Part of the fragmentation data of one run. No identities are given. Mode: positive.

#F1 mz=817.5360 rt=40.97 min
184.194 16
282.229 6
283.114 12
383.264 7
407.236 11
431.308 24
457.296 9
459.364 20
464.245 7
479.280 33
505.394 13
507.205 12
657.571 13
670.497 9
688.547 20
698.418 14
699.638 8
723.589 14
731.306 8
732.458 7
744.455 12
757.620 15
758.676 18
776.227 11
799.501 100
800.518 21
808.311 8
810.539 7

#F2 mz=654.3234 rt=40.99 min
226.108 6
440.418 4
447.290 9
448.190 14
465.347 4
516.462 4
551.282 7
567.448 5
569.641 12
591.336 6
594.698 9
595.627 9
598.438 19
611.334 6
618.513 7
622.550 11
631.232 4
636.430 44
637.352 100

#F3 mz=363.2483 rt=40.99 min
95.084 8
109.099 13
123.115 9
133.083 11
149.021 100
195.121 7
251.044 9
251.858 7
271.959 12
307.108 9
322.850 20
345.220 7

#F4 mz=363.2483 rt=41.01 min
99.131 20
149.016 16
195.083 5
247.039 100
265.150 19
303.206 7
305.206 4
345.279 27

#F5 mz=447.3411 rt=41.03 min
141.186 33
185.139 9
223.116 10
289.067 90
307.135 34
311.207 9
326.362 6
335.068 23
337.283 6
340.236 8
343.113 6
365.369 11
373.324 7
374.191 9
387.121 34
388.062 21
389.258 21
391.067 100
401.495 10
405.225 13
411.331 15
413.139 7
419.287 9
420.356 10
429.358 91
430.311 27
431.176 50
438.284 12

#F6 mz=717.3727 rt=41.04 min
163.109 18
177.088 7
179.104 6
184.071 26
217.155 37
219.171 100
482.185 12

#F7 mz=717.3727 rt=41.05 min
179.156 10
184.035 15
215.009 6
217.096 79
219.127 42
466.225 10
482.233 100
483.204 7
484.289 6
503.358 17
522.377 18
560.572 7
576.604 7
585.458 7
588.378 10
596.945 14
601.026 6
619.560 6
628.404 12
632.174 8
644.416 45
657.465 28
659.342 24
661.364 7
673.670 11
681.428 7
699.295 68
700.355 41

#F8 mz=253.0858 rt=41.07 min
95.084 9
98.982 5
108.925 69
109.100 10
116.966 52
123.114 5
126.935 19
132.961 26
133.099 6
138.990 4
150.954 16
150.972 7
168.981 100
193.000 12
195.033 48
196.167 5
207.135 4
211.028 10
213.846 4
229.920 41
235.161 5
235.181 5
235.201 6
239.915 13

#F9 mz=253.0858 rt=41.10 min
168.928 8
177.007 5
193.003 34
195.009 100
207.125 5
210.952 54
217.222 11
235.120 51
236.203 5

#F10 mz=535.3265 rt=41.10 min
367.141 12
423.203 100
479.264 24

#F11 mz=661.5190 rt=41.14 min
184.001 100
601.261 8
643.521 25

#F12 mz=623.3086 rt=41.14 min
95.084 2
147.115 2
184.070 29
185.074 5
215.138 4
216.142 2
217.146 2
223.048 2
224.053 2
271.201 5
272.204 7
273.209 5
279.109 4
280.114 4
281.117 3
335.171 4
336.176 7
337.179 5
337.268 5
357.268 4
434.150 3
435.151 5
454.119 3
455.119 3
510.180 7
511.184 15
567.246 3
623.307 100

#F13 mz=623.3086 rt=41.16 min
184.193 6
271.301 6
272.317 5
335.233 8
336.363 7
337.297 27
339.274 4
434.227 6
435.255 8
455.127 6
489.356 4
510.103 7
511.155 33
563.312 6
566.214 30
567.215 100
579.239 8
605.456 12
614.996 4

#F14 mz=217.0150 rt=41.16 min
101.059 3
111.042 20
114.090 18
115.049 4
120.980 4
121.099 3
133.100 3
138.991 14
147.078 3
147.114 3
155.068 65
157.094 8
158.010 3
161.093 5
161.131 4
171.113 3
173.078 38
175.147 3
175.983 3
177.006 37
187.001 9
199.095 4
199.144 3
217.015 100

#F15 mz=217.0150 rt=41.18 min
111.052 8
115.052 8
129.989 8
139.109 4
155.097 33
157.109 100
157.969 5
161.096 5
173.104 26
174.888 8
176.023 16
199.138 30
200.084 6

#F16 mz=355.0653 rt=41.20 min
103.091 21
175.004 13
176.156 6
255.165 12
266.949 100
267.981 14
269.063 6
281.180 5
284.992 10
295.148 7
296.251 4
297.193 6
311.308 5
319.179 5
337.140 36
338.166 15
339.181 10

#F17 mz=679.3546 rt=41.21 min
133.084 10
162.967 4
178.142 4
184.071 100
185.074 25
186.076 13
196.954 4
291.232 4
311.729 4
474.798 4

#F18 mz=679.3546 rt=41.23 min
184.015 27
184.971 11
186.074 5
284.349 5
309.053 6
367.090 10
374.687 7
387.285 5
426.323 5
539.148 7
545.519 6
561.355 8
563.303 6
574.451 5
577.261 5
593.984 13
594.973 7
619.381 19
621.217 9
623.397 7
627.917 13
635.350 11
637.233 5
643.482 14
656.734 6
661.302 83
662.486 100
669.901 17

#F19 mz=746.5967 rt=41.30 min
183.967 100
364.243 31
383.375 9
547.460 5
561.602 6
605.521 22
661.283 6
686.573 7
687.529 4
703.517 5
728.548 21
729.573 11

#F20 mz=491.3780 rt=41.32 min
165.098 6
227.100 5
250.137 8
270.137 17
311.072 5
341.233 11
364.213 9
391.176 7
393.061 5
403.031 5
403.973 9
415.126 7
417.287 10
429.409 5
431.221 50
432.008 7
433.312 29
434.288 10
435.128 14
446.687 12
449.192 20
455.225 9
459.536 5
473.214 100
474.318 20
482.290 7
483.176 11
489.201 5

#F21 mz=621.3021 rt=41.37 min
241.170 8
271.202 14
335.179 16
433.168 12
509.232 37
565.277 100

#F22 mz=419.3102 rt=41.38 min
85.096 6
127.054 30
148.921 14
275.050 100
293.111 14

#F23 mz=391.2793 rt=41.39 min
113.055 23
148.953 81
166.975 17
261.090 22
279.092 100
373.310 9

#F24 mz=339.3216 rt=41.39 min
95.084 100
96.088 50
97.100 52
98.103 18
109.100 63
110.103 35
111.115 28
112.118 13
123.115 40
124.118 26
125.130 5
137.130 15
138.134 14
151.146 6
248.242 4
250.257 15
266.252 4
267.264 9
268.268 53
284.290 17

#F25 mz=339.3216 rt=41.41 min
97.130 5
250.222 12
266.308 5
267.224 23
268.203 100

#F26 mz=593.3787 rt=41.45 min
327.820 19
369.049 16
405.325 27
423.342 17
447.273 23
452.382 18
507.967 35
509.171 18
511.423 24
523.685 18
529.974 19
532.452 26
533.242 55
534.284 42
535.328 63
536.159 28
547.058 18
549.329 41
550.283 33
554.448 18
557.576 23
558.354 19
563.469 16
574.760 68
575.540 100
576.470 68
584.313 50
584.959 35

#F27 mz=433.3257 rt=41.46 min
98.983 100
149.021 5
208.950 24
210.947 32
320.914 6
322.910 4

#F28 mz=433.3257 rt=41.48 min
85.081 4
127.140 10
141.032 9
208.883 6
210.861 8
275.091 12
289.057 8
293.096 15
307.199 6
318.884 12
320.895 100
321.903 4
322.876 75
377.189 4
415.344 5
416.315 5

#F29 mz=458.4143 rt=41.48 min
156.136 7
174.146 35
325.306 100
440.403 5
458.414 79

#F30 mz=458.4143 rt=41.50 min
174.122 11
325.278 100
440.332 6
441.387 5

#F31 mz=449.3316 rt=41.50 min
109.074 62
155.010 43
156.138 26
160.949 30
164.917 44
260.988 59
393.081 98
409.780 100

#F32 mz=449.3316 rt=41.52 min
109.049 8
142.854 5
203.111 4
219.111 4
243.002 6
275.274 5
288.842 4
307.148 6
337.003 5
348.972 6
359.230 6
389.158 30
390.103 7
391.166 16
393.138 100
404.952 10
407.090 7
413.485 5
417.165 8
421.282 7
431.264 50
432.246 22
433.126 7
438.271 9
449.331 68

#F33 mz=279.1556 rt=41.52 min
95.084 14
109.099 11
121.099 13
123.114 9
135.113 9
137.133 9
149.021 100
219.170 9
223.049 11
261.218 29

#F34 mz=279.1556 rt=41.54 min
148.994 19
167.055 22
205.071 100
233.127 9
243.186 6
261.207 32

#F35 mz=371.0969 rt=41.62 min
116.966 13
195.033 100
268.946 7
285.005 21
310.992 9
329.002 11
353.039 4
355.065 27

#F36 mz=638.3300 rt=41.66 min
256.302 6
283.283 7
311.312 10
379.276 4
421.291 7
433.333 13
451.369 7
511.703 4
515.720 14
517.322 9
519.216 15
550.535 4
551.560 7
553.890 13
561.316 5
576.222 16
579.046 16
579.985 8
581.254 12
582.307 17
583.323 100
585.212 4
589.495 8
603.270 6
621.394 37
622.388 64
630.220 9

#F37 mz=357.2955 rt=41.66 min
115.037 39
227.922 13
267.964 32
268.991 6
279.953 4
285.005 11
286.005 8
287.002 36
288.003 4
316.853 100
317.856 7
326.849 23

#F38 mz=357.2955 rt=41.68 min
113.124 6
114.930 30
133.034 19
227.165 20
245.135 100
255.115 4
265.230 5
269.055 9
297.069 12
313.068 5
321.381 9
339.266 47
340.159 9
348.744 4

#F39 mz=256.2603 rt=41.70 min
122.013 5
126.144 6
128.079 5
158.153 4
169.118 7
181.176 5
183.069 10
186.241 14
193.062 6
196.949 14
198.236 10
214.197 15
214.960 6
220.160 22
221.152 17
238.195 100
239.131 73

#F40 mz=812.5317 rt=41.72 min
184.093 8
207.939 77
397.345 5
526.308 5
528.437 6
530.306 5
548.564 6
594.337 6
605.654 53
627.565 82
645.655 8
670.333 8
700.415 9
713.542 7
714.681 49
725.512 100
727.592 25
731.368 9
737.228 5
752.427 17
753.536 22
755.129 7
756.198 12
769.563 5
794.681 23
795.563 12
798.733 7
803.523 7

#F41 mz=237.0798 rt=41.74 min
116.967 81
134.977 10
195.033 100
237.080 8

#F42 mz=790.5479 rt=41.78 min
184.129 7
494.334 5
508.483 4
591.443 11
600.503 5
605.702 100
685.775 7
717.528 5
730.272 8
731.541 23
747.425 10
772.710 20
773.728 12

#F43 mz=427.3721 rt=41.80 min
101.058 50
111.042 100
129.053 62
147.063 6
269.208 6

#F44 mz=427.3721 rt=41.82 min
128.979 10
269.154 100
287.256 26
409.241 10

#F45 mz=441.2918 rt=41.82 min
95.084 4
99.907 3
101.058 10
111.043 13
121.009 2
129.052 5
233.295 3
263.775 2
267.716 2
315.152 21
319.180 3
397.275 3
408.036 3
441.289 100

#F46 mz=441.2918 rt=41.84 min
111.050 10
129.030 9
172.180 8
185.029 9
211.058 6
235.217 7
250.269 8
269.275 31
283.225 91
289.152 10
293.135 6
301.283 14
307.030 6
308.172 8
311.183 10
315.195 38
356.176 21
365.266 6
367.219 11
381.282 22
383.066 17
385.123 9
397.221 15
398.174 19
399.143 8
410.689 9
423.352 100
424.407 32

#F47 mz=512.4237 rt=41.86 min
168.181 6
204.122 44
312.193 100
326.117 4
327.103 12
330.391 4
350.153 11
366.135 26
423.392 5
426.930 12
449.767 9
452.370 92
454.225 10
469.093 5
471.008 5
494.471 40
495.343 52
500.738 7
503.317 13
512.431 21

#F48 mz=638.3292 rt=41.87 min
337.018 5
393.080 10
394.086 9
470.116 4
525.172 10
526.175 34
581.234 14
582.237 100

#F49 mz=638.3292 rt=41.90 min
526.230 6
581.356 10
582.273 100
620.313 4
621.375 14

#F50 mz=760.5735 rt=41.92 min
184.023 100
283.025 4
496.394 4
505.207 6
522.497 15
547.368 4
575.649 8
619.676 7
701.502 5
742.593 72
760.585 5

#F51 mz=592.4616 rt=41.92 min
104.106 100
184.070 19
592.460 45

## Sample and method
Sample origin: Homo sapiens
MS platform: LTQ Orbitrap Velos
Study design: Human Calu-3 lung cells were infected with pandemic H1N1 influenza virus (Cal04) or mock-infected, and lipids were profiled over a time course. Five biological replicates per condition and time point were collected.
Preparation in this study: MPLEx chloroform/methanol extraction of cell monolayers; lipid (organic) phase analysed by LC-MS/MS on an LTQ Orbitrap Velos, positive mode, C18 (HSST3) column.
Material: cultured lung cells, lipid extract
Time: 0 h
Strain: Calu-3
Treatment: mock infection
Extract: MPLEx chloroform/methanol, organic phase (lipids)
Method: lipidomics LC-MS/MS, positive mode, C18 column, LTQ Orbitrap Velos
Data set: Human Calu-3 cell lipidome response to H1N1
